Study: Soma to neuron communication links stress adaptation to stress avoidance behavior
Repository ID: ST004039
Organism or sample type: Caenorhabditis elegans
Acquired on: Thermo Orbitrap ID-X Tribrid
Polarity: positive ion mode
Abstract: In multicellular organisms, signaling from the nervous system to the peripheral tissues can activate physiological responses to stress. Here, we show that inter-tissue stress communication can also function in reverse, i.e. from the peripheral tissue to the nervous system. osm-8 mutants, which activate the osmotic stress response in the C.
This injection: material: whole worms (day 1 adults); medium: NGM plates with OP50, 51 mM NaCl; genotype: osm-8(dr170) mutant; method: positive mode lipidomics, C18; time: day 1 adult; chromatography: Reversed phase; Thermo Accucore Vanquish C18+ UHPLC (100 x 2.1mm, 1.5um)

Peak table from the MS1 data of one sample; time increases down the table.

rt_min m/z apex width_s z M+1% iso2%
3.21 482.405 5.2e5 64 - - -
3.21 298.274 3.6e5 12 - - -
3.21 438.358 1.3e5 23 - - -
3.21 427.269 1.1e5 26 - - -
3.21 273.170 1.0e5 97 - - -
3.21 386.217 8.6e4 75 - - -
3.23 438.379 6.4e5 29 1 29 -
3.23 1008.700 6.0e5 8 1 59 -
3.23 660.423 3.4e5 17 1 53 -
3.23 739.972 1.9e5 5 2 93 -
3.23 443.334 1.9e5 20 - - -
3.23 494.324 1.7e5 8 - - -
3.23 504.317 1.7e5 50 - - -
3.23 324.326 1.6e5 6 - - -
3.23 446.238 1.1e5 27 - - -
3.23 274.201 9.2e4 76 - - -
3.26 896.464 7.8e5 6 1 56 -
3.26 594.377 6.5e5 14 1 36 -
3.26 608.393 6.5e5 11 1 38 -
3.26 529.420 5.7e5 8 - - -
3.26 684.423 2.6e5 43 - - -
3.26 1018.582 2.3e5 6 - - -
3.26 575.345 1.9e5 9 - - -
3.26 385.222 1.5e5 144 - - -
3.26 360.362 1.2e5 8 - - -
3.26 367.321 1.2e5 21 - - -
3.26 339.217 1.0e5 18 - - -
3.26 383.331 9.9e4 15 - - -
3.26 633.382 9.7e4 9 - - -
3.28 587.453 5.9e5 6 - - -
3.28 544.337 5.0e5 8 - - -
3.28 550.375 3.7e5 9 - - -
3.28 567.355 2.4e5 8 - - -
3.28 900.523 2.0e5 32 - - -
3.28 536.307 1.2e5 52 - - -
3.28 872.506 9.4e4 12 - - -
3.31 377.326 3.5e5 23 1 23 -
3.31 527.387 2.2e5 9 - - -
3.31 734.460 1.7e5 12 1 50 -
3.31 696.424 8.7e4 21 - - -
3.34 786.504 5.6e5 9 1 42 44
3.34 414.358 3.8e5 9 1 24 -
3.34 708.444 3.2e5 11 1 41 -
3.34 648.387 2.9e5 14 1 42 -
3.34 311.185 1.9e5 183 - - -
3.34 659.412 1.7e5 18 - - -
3.34 382.244 1.1e5 82 - - -
3.34 518.296 9.9e4 8 - - -
3.34 262.165 9.6e4 21 - - -
3.34 427.231 8.8e4 12 - - -
3.36 394.353 4.7e5 23 1 27 -
3.36 350.327 3.7e5 21 - - -
3.36 624.387 3.0e5 12 1 39 -
3.36 378.358 2.3e5 21 - - -
3.36 590.346 1.7e5 17 - - -
3.36 652.419 1.3e5 9 - - -
3.36 357.191 1.1e5 11 - - -
3.36 320.170 9.1e4 12 - - -
3.36 394.207 8.3e4 11 - - -
3.39 688.418 3.6e5 14 1 49 -
3.39 642.375 1.9e5 30 - - -
3.39 770.460 1.5e5 27 - - -
3.39 834.475 1.3e5 8 - - -
3.39 422.384 1.3e5 23 - - -
3.39 360.274 9.3e4 68 - - -
3.41 424.254 1.4e5 90 - - -
3.44 486.346 5.0e5 8 - - -
3.44 714.434 1.8e5 26 - - -
3.44 502.337 1.4e5 9 - - -
3.44 588.377 1.3e5 17 - - -
3.44 504.353 1.1e5 81 - - -
3.44 516.317 9.6e4 38 - - -
3.44 368.228 9.3e4 17 - - -
3.46 434.348 7.7e5 9 - - -
3.46 333.300 7.3e5 18 1 21 26
3.46 678.434 5.9e5 8 1 43 -
3.46 658.408 4.2e5 20 - - -
3.46 393.336 3.0e5 23 - - -
3.46 310.274 3.0e5 6 - - -
3.46 718.466 2.5e5 11 - - -
3.46 475.374 2.4e5 9 - - -
3.46 410.363 2.3e5 18 - - -
3.46 739.972 2.1e5 6 - - -
3.46 367.284 2.0e5 14 - - -
3.46 336.326 1.8e5 24 - - -
3.46 592.360 1.7e5 20 - - -
3.46 870.512 1.4e5 47 - - -
3.46 882.513 1.2e5 27 - - -
3.46 536.343 1.2e5 15 - - -
3.46 458.311 1.1e5 81 - - -
3.46 391.320 8.9e4 21 - - -
3.49 506.323 7.8e5 8 - - -
3.49 289.274 4.9e5 17 1 18 31
3.49 425.775 3.3e5 11 - - -
3.49 265.253 3.3e5 9 - - -
3.49 884.529 2.7e5 30 1 57 -
3.49 746.979 2.4e5 12 2 99 -
3.49 616.360 2.4e5 6 - - -
3.49 563.345 2.4e5 9 - - -
3.49 778.449 2.1e5 11 - - -
3.49 323.294 2.0e5 38 - - -
3.49 460.363 1.7e5 12 - - -
3.49 397.331 1.7e5 37 - - -
3.49 369.227 1.4e5 144 - - -
3.49 888.524 1.4e5 26 - - -
3.49 474.342 1.4e5 18 - - -
3.49 828.503 1.3e5 62 - - -
3.49 710.439 1.2e5 21 - - -
3.49 365.305 1.1e5 52 - - -
3.49 468.405 1.1e5 18 - - -
3.49 444.368 1.1e5 12 - - -
3.49 482.296 9.9e4 17 - - -
3.49 330.264 9.6e4 12 - - -
3.49 343.175 9.1e4 14 - - -
3.49 444.259 8.8e4 12 - - -
3.51 716.450 7.8e5 8 1 48 -
3.51 655.398 5.3e5 6 2 65 -
3.51 337.274 3.3e5 24 - - -
3.51 548.370 3.2e5 6 - - -
3.51 650.441 2.6e5 6 - - -
3.51 321.279 1.5e5 66 - - -
3.51 382.332 1.3e5 15 - - -
3.51 520.312 1.3e5 23 - - -
3.51 354.300 1.1e5 20 - - -
3.51 522.291 1.1e5 129 - - -
3.51 434.311 1.1e5 15 - - -
3.54 618.379 7.0e5 9 1 48 -
3.54 673.427 3.0e5 17 - - -
3.54 398.363 2.6e5 20 - - -
3.54 662.908 2.5e5 11 2 132 -
3.54 531.661 2.3e5 14 - - -
3.54 355.283 2.2e5 35 - - -
3.54 800.471 1.9e5 20 - - -
3.54 454.389 1.6e5 38 - - -
3.54 274.274 1.5e5 76 - - -
3.54 672.525 1.2e5 15 - - -
3.54 818.480 1.2e5 21 - - -
3.54 470.384 1.2e5 79 - - -
3.54 423.347 1.1e5 41 - - -
3.54 372.311 1.1e5 20 - - -
3.54 858.512 1.0e5 24 - - -
3.54 444.332 9.8e4 15 - - -
3.54 512.431 9.6e4 18 - - -
3.54 458.347 8.6e4 9 - - -
3.54 370.259 8.4e4 35 - - -
3.56 352.321 8.0e5 11 1 19 -
3.56 796.987 3.8e5 15 2 103 -
3.56 708.445 3.4e5 9 - - -
3.56 415.320 1.5e5 6 - - -
3.56 881.560 1.3e5 18 2 107 -
3.56 472.363 1.2e5 26 - - -
3.56 514.410 1.1e5 20 - - -
3.59 662.403 8.5e5 12 1 39 -
3.59 746.460 4.0e5 14 1 32 -
3.59 724.439 3.0e5 6 - - -
3.59 748.475 2.2e5 17 - - -
3.59 446.348 2.1e5 15 - - -
3.59 666.435 1.9e5 17 - - -
3.59 1423.821 1.9e5 9 - - -
3.59 451.303 1.9e5 6 - - -
3.59 742.465 1.7e5 27 - - -
3.59 464.358 1.6e5 6 - - -
3.59 354.337 1.6e5 8 - - -
3.59 702.536 1.3e5 40 - - -
3.59 638.403 1.1e5 8 - - -
3.59 832.054 1.1e5 12 - - -
3.61 608.392 7.7e5 14 1 34 -
3.61 712.415 5.3e5 11 2 70 -
3.61 288.253 3.4e5 97 - - -
3.61 614.484 3.0e5 44 - - -
3.61 552.328 2.3e5 21 - - -
3.61 744.445 2.0e5 18 - - -
3.61 458.384 1.9e5 41 - - -
3.61 407.352 1.9e5 20 - - -
3.61 874.523 1.8e5 29 1 65 -
3.61 810.492 1.7e5 15 - - -
3.61 665.422 1.6e5 24 - - -
3.61 442.389 1.5e5 94 - - -
3.61 311.257 1.5e5 21 - - -
3.61 892.532 1.3e5 52 - - -
3.61 528.462 1.2e5 18 - - -
3.61 395.316 1.1e5 17 - - -
3.64 604.361 6.2e5 11 1 35 -
3.64 469.292 3.4e5 6 - - -
3.64 580.360 2.3e5 9 - - -
3.64 337.310 2.0e5 18 - - -
3.64 712.455 1.8e5 9 - - -
3.64 466.425 1.7e5 12 - - -
3.64 854.518 1.6e5 26 - - -
3.64 362.254 1.4e5 146 - - -
3.64 421.368 1.3e5 49 - - -
3.64 370.332 1.3e5 8 - - -
3.64 409.367 1.3e5 27 - - -
3.64 571.461 1.2e5 20 - - -
3.64 297.279 1.1e5 21 - - -
3.64 353.232 1.0e5 37 - - -
3.64 518.332 9.2e4 8 - - -
3.67 844.541 8.2e5 8 2 94 -
3.67 672.423 7.5e5 20 - - -
3.67 674.439 7.5e5 9 1 44 -
3.67 563.364 6.5e5 6 3 96 -
3.67 363.238 2.5e5 12 - - -
3.67 456.405 2.1e5 49 - - -
3.67 866.517 1.7e5 40 - - -
3.67 468.441 1.7e5 72 - - -
3.67 894.548 1.6e5 26 - - -
3.67 654.398 1.6e5 9 - - -
3.67 362.987 1.5e5 11 - - -
3.67 630.376 1.4e5 21 - - -
3.67 526.446 1.2e5 35 - - -
3.67 860.528 1.2e5 26 - - -
3.67 425.362 9.2e4 9 - - -
3.69 351.289 6.6e5 15 1 26 -
3.69 636.425 5.3e5 12 1 26 -
3.69 726.471 5.2e5 14 - - -
3.69 619.746 3.5e5 8 3 114 -
3.69 868.533 2.9e5 35 - - -
3.69 381.336 2.7e5 46 - - -
3.69 812.507 2.6e5 29 - - -
3.69 914.539 2.2e5 12 - - -
3.69 929.115 2.1e5 8 2 141 -
3.69 732.445 2.0e5 20 - - -
3.69 932.549 1.7e5 21 - - -
3.69 379.321 1.5e5 126 - - -
3.69 846.513 1.4e5 18 - - -
3.69 540.462 1.3e5 41 - - -
3.69 774.491 1.3e5 17 - - -
3.69 454.425 1.2e5 37 - - -
3.69 831.521 1.1e5 11 - - -
3.69 432.332 1.1e5 12 - - -
3.69 295.263 1.0e5 18 - - -
3.72 886.544 3.3e5 27 1 47 -
3.72 706.429 3.0e5 24 - - -
3.72 850.522 2.7e5 15 1 52 -
3.72 758.460 2.7e5 15 - - -
3.72 368.316 2.6e5 15 - - -
3.72 426.394 2.5e5 43 - - -
3.72 566.345 1.9e5 9 - - -
3.72 876.539 1.9e5 30 - - -
3.72 420.332 1.8e5 6 - - -
3.72 762.455 1.8e5 24 - - -
3.72 408.368 1.8e5 55 - - -
3.72 842.518 1.7e5 32 - - -
3.72 500.431 1.4e5 56 - - -
3.72 452.410 1.3e5 14 - - -
3.72 498.415 1.3e5 29 - - -
3.72 437.363 1.3e5 15 - - -
3.72 903.542 1.3e5 32 1 85 -
3.72 456.368 1.2e5 126 - - -
3.72 930.533 1.1e5 9 - - -
3.74 686.439 8.5e5 14 1 35 -
3.74 517.385 7.0e5 8 1 36 -
3.74 469.312 5.2e5 14 - - -
3.74 710.395 5.1e5 8 1 45 -
3.74 1318.661 5.0e5 5 - - -
3.74 399.310 4.8e5 8 - - -
3.74 870.549 4.1e5 41 1 44 -
3.74 546.436 3.8e5 8 - - -
3.74 502.374 3.8e5 12 - - -
3.74 916.554 3.4e5 23 1 50 -
3.74 438.394 2.7e5 17 - - -
3.74 784.476 2.4e5 17 - - -
3.74 772.476 2.2e5 17 - - -
3.74 872.529 2.1e5 44 - - -
3.74 756.481 2.0e5 24 - - -
3.74 658.510 1.9e5 46 - - -
3.74 786.492 1.8e5 29 - - -
3.74 404.352 1.7e5 6 - - -
3.74 890.540 1.7e5 27 - - -
3.74 802.487 1.7e5 29 - - -
3.74 899.547 1.6e5 27 - - -
3.74 556.457 1.5e5 34 - - -
3.74 484.400 1.3e5 32 - - -
3.74 312.298 1.1e5 66 - - -
3.77 396.347 4.0e5 15 - - -
3.77 353.305 3.6e5 14 - - -
3.77 428.337 2.7e5 12 - - -
3.77 484.436 1.7e5 64 - - -
3.77 600.468 1.6e5 46 - - -
3.77 325.310 1.4e5 24 - - -
3.77 644.494 1.3e5 18 - - -
3.77 385.346 1.1e5 18 - - -
3.77 412.379 1.1e5 34 - - -
3.77 502.338 1.0e5 11 - - -
3.79 283.263 7.9e5 8 - - -
3.79 638.403 7.1e5 6 1 34 -
3.79 558.353 6.6e5 6 - - -
3.79 722.460 6.4e5 6 1 36 -
3.79 492.368 5.9e5 6 - - -
3.79 484.316 5.4e5 12 - - -
3.79 321.243 5.3e5 6 - - -
3.79 702.434 5.2e5 11 1 48 -
3.79 320.258 3.5e5 6 - - -
3.79 698.439 2.9e5 18 1 51 -
3.79 736.475 2.6e5 8 - - -
3.79 265.253 2.6e5 6 - - -
3.79 365.266 2.5e5 6 - - -
3.79 293.284 2.1e5 9 - - -
3.79 800.507 2.1e5 29 - - -
3.79 881.559 2.0e5 9 - - -
3.79 869.537 1.8e5 29 - - -
3.79 857.537 1.7e5 30 - - -
3.79 726.972 1.3e5 9 - - -
3.79 716.552 1.3e5 8 - - -
3.79 874.545 1.2e5 34 - - -
3.79 394.332 1.2e5 11 - - -
3.79 512.431 1.1e5 24 - - -
3.82 356.352 4.2e5 11 - - -
3.82 427.264 3.8e5 9 3 82 -
3.82 592.360 3.6e5 12 - - -
3.82 732.482 3.4e5 9 1 45 -
3.82 728.450 2.8e5 17 - - -
3.82 900.559 2.1e5 35 1 62 -
3.82 682.770 1.9e5 9 - - -
3.82 830.519 1.9e5 49 - - -
3.82 423.383 1.8e5 50 - - -
3.82 482.420 1.6e5 46 - - -
3.82 831.556 1.4e5 84 - - -
3.82 836.544 1.3e5 9 - - -
3.82 357.191 1.1e5 18 - - -
3.82 844.497 9.6e4 14 - - -
3.82 289.165 9.1e4 405 - - -
3.84 428.373 4.5e5 8 - - -
3.84 656.390 3.3e5 11 - - -
3.84 626.054 2.6e5 11 3 104 -
3.84 898.544 2.3e5 26 - - -
3.84 846.549 1.8e5 59 - - -
3.84 720.445 1.7e5 29 - - -
3.84 593.049 1.6e5 14 - - -
3.84 315.180 1.2e5 105 - - -
3.84 283.227 1.2e5 27 - - -
3.84 267.232 1.2e5 12 - - -
3.84 542.478 1.1e5 64 - - -
3.84 877.542 1.1e5 40 - - -
3.87 730.465 8.6e5 9 1 46 -
3.87 692.449 6.5e5 8 - - -
3.87 407.256 6.1e5 8 - - -
3.87 650.440 4.3e5 14 1 45 -
3.87 577.361 4.1e5 8 - - -
3.87 354.337 3.7e5 9 - - -
3.87 938.576 3.1e5 12 2 155 -
3.87 704.450 3.0e5 30 1 47 -
3.87 470.324 2.9e5 8 - - -
3.87 856.534 2.3e5 44 - - -
3.87 628.499 2.2e5 47 - - -
3.87 446.348 2.1e5 6 - - -
3.87 788.507 1.9e5 21 - - -
3.87 644.392 1.8e5 20 - - -
3.87 370.254 1.7e5 9 - - -
3.87 694.429 1.5e5 17 - - -
3.87 1023.150 1.1e5 6 - - -
3.87 672.526 1.1e5 32 - - -
3.87 514.447 9.2e4 21 - - -
3.89 838.523 3.9e5 14 1 61 -
3.89 796.987 3.2e5 8 2 103 -
3.89 299.258 2.4e5 9 - - -
3.89 824.507 1.6e5 32 - - -
3.89 802.523 1.4e5 41 - - -
3.89 816.503 1.3e5 43 - - -
3.89 718.429 9.8e4 9 - - -
3.92 1069.682 4.5e5 11 1 44 -
3.92 664.456 3.5e5 11 - - -
3.92 888.566 2.8e5 18 2 89 -
3.92 522.317 2.2e5 9 - - -
3.92 536.344 2.2e5 14 - - -
3.92 858.550 1.9e5 35 1 58 -
3.92 444.405 1.9e5 32 - - -
3.92 416.337 9.5e4 18 - - -
3.92 794.496 9.1e4 6 - - -
3.95 854.003 3.9e5 12 2 76 -
3.95 256.263 2.4e5 85 - - -
3.95 270.279 2.2e5 9 - - -
3.95 592.715 1.6e5 12 - - -
3.95 636.387 1.6e5 12 - - -
3.95 531.274 1.5e5 14 - - -
3.95 351.326 1.2e5 18 - - -
3.95 391.342 1.0e5 6 - - -
3.97 986.132 5.4e5 6 2 94 -
3.97 657.757 4.5e5 6 3 120 -
3.97 706.466 2.6e5 14 - - -
3.97 584.473 2.5e5 50 - - -
3.97 1071.207 2.4e5 8 - - -
3.97 680.450 2.2e5 9 - - -
3.97 832.534 2.1e5 35 - - -
3.97 569.671 2.0e5 9 - - -
3.97 535.857 2.0e5 8 - - -
3.97 582.207 1.5e5 6 - - -
3.97 714.139 1.4e5 11 - - -
3.97 834.550 1.1e5 11 - - -
4.00 714.472 4.8e5 15 1 29 -
4.00 512.467 3.1e5 9 - - -
4.00 540.447 3.1e5 46 1 40 -
4.00 554.176 2.9e5 8 - - -
4.00 371.101 2.8e5 6 - - -
4.00 592.397 2.8e5 6 - - -
4.00 702.471 2.7e5 9 - - -
4.00 803.995 2.7e5 11 2 110 -
4.00 762.491 2.6e5 8 - - -
4.00 826.523 2.5e5 40 1 59 -
4.00 834.528 1.8e5 38 1 60 -
